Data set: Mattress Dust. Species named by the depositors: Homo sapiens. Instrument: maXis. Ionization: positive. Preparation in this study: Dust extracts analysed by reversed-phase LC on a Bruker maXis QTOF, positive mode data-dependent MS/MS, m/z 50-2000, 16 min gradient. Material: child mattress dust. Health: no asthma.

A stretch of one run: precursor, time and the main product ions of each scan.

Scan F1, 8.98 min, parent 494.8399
481.260 35
479.243 31
463.246 23
457.311 23
437.238 32
427.203 32
419.223 32
399.264 35
377.210 64
333.185 45
289.161 39
199.091 25
188.103 27
183.215 26
177.111 100
166.088 60
144.076 100
133.086 91

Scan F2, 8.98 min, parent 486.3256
481.256 79
377.214 46
352.312 60
333.191 65
311.290 100
144.074 52
133.083 69

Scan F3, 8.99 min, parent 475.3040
475.305 100
473.344 20
473.290 3
472.792 5
443.302 3
421.240 3
378.210 4
377.214 6
375.203 3
333.186 4
311.291 3
289.158 3
221.137 4
177.111 3
166.089 3
144.077 3
133.086 8

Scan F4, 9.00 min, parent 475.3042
475.303 100
473.340 11
472.292 8
463.254 2
420.221 2
413.281 4
399.265 3
377.213 6
375.208 3
333.187 5
311.296 2
289.158 2
282.276 5
221.135 4
177.111 3
144.075 7
133.084 7

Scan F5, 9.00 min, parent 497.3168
497.317 100
494.298 5
481.257 4
289.158 5
177.110 10
144.074 9
133.085 12

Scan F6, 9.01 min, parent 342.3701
342.369 100
298.340 5

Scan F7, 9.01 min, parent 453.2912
453.290 100
451.275 5
450.783 5
437.232 4
333.185 4
289.163 6
177.111 4
174.145 4
144.072 6
133.086 5

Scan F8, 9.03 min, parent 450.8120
438.227 12
437.231 25
399.265 15
377.213 11
370.300 52
369.293 100
333.185 23
289.159 11
243.117 12
221.134 10
177.109 26
166.089 13
144.075 22
133.083 25

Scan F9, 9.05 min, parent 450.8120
371.297 3
370.296 20
369.295 100
166.085 2

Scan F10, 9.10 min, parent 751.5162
751.517 100
751.412 2
751.347 1

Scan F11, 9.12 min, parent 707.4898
707.491 100
133.085 1

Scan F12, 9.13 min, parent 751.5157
751.516 100

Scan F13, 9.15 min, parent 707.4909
707.491 100

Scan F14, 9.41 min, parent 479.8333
419.222 50
377.211 59
333.185 78
283.172 46
221.133 34
188.101 35
177.110 79
144.078 100
133.087 99

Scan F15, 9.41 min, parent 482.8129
482.814 100
481.260 9
352.317 11
333.186 14
283.172 12
188.102 9
177.111 18
144.077 14
133.087 18

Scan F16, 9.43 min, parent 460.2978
460.299 100
333.189 9
144.074 24
133.084 13

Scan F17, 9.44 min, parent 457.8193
377.213 42
375.195 51
289.155 59
144.075 100
133.086 93

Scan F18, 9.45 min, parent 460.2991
460.299 100
177.110 9
144.076 7
133.085 11

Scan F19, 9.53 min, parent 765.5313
765.532 100

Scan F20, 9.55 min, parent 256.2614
256.260 100
158.152 5
116.107 6
102.092 11

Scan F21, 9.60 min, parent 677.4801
677.480 100
674.529 1

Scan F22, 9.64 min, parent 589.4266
589.427 100
587.412 1

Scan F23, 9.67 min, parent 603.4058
603.404 100
600.890 5
600.389 18
546.413 7
545.401 7

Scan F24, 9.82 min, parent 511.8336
511.835 40
511.335 100

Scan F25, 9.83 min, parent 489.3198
489.318 100
487.355 5
486.805 6
481.260 10
178.112 6
177.109 7
166.089 7
144.078 7
133.087 9

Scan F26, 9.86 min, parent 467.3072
467.307 100
437.230 10
177.110 9
144.078 8
133.087 14

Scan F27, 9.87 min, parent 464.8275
437.227 60
421.244 36
399.256 36
177.112 82
144.075 100
133.085 36

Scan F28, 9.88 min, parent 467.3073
467.305 100
437.245 11
333.190 17

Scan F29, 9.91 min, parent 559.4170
559.416 100

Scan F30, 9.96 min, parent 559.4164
559.417 100

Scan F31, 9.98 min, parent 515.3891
515.388 100

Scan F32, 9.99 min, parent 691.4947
691.494 100
144.076 5

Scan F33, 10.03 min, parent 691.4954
691.496 100
689.542 1

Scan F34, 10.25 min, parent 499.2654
499.265 100
496.832 4
496.334 5
142.938 20

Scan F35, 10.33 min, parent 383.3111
383.311 100
368.378 1
214.252 6

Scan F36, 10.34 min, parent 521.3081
443.365 5
442.353 26
441.351 100
309.277 16
303.179 6

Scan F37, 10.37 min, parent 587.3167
587.317 100
468.375 5
467.361 8

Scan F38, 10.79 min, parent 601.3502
599.430 3
335.152 3
322.153 5
321.143 24
295.090 3
293.150 3
283.160 4
281.154 7
256.107 3
253.154 4
215.100 3
190.055 11
189.052 100
161.094 11
161.059 4
136.049 3
135.043 14

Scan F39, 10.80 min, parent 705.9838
421.236 57
377.212 62
221.138 54
210.108 52
177.110 74
166.087 54
144.078 88
133.085 100

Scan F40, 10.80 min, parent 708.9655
708.963 100
333.183 6
188.094 6
166.084 7
144.075 7
133.083 15

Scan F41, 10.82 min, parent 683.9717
421.242 32
377.211 35
254.135 33
232.130 36
210.110 39
188.105 34
177.112 100
166.090 80
144.074 76
133.086 71

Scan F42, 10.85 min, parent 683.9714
377.210 33
232.125 32
177.111 75
166.088 100
155.099 55
144.074 59
133.086 66
117.090 38

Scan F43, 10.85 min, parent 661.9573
377.215 44
375.201 30
232.121 33
221.133 48
188.105 63
178.114 35
177.112 87
144.077 100
133.085 90

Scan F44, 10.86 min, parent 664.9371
664.936 100
188.101 8
177.113 5
166.086 12
144.076 5
133.084 5

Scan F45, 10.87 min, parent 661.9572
659.467 100
421.233 28
377.212 29
232.125 31
221.139 19
188.101 27
177.110 57
166.089 29
144.076 34
133.085 36

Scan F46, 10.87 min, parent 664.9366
664.936 100
188.101 8
166.085 10
144.074 6
133.086 11

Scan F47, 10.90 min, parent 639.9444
613.348 34
421.238 47
377.208 67
347.167 30
297.309 32
232.127 36
221.137 51
210.116 30
188.100 82
177.112 100
166.088 62
144.075 75
133.087 84

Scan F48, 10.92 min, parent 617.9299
615.440 100
613.341 14
525.278 15
515.353 16
459.289 14
421.237 15
377.211 24
333.182 15
289.162 13
221.136 20
188.102 28
177.110 46
166.087 46
146.087 17
144.074 31
133.086 68

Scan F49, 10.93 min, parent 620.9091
620.910 100
571.316 4
378.217 4
377.220 5
333.184 3
210.115 4
188.103 4
177.109 3
166.086 7
144.079 4
133.085 5

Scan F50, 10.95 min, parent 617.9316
615.438 35
613.342 29
421.231 28
221.133 38
188.101 64
177.109 83
166.087 33
144.075 66
133.087 100

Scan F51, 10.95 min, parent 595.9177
525.290 18
457.310 18
378.215 19
377.212 35
333.185 27
331.174 22
221.140 24
210.119 26
188.101 39
177.109 96
166.088 22
144.076 100
133.085 88

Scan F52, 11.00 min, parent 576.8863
576.884 100
569.320 14
177.107 10
133.083 10

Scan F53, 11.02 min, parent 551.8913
437.230 33
421.228 40
377.204 45
221.141 27
188.106 32
178.113 29
177.113 61
166.088 57
144.074 100
133.085 78
124.080 40
102.068 33

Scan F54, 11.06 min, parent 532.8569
532.857 100
144.076 18
133.087 10

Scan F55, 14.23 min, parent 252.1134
252.113 77
212.081 5
184.052 9
177.145 17
176.142 100
161.118 3
160.111 18
159.103 6
158.094 12
148.112 6
147.100 6
146.095 19
145.089 7
144.078 5
134.096 21
133.088 19
132.082 9
131.073 5
130.063 4
120.081 4
119.085 7
117.069 4
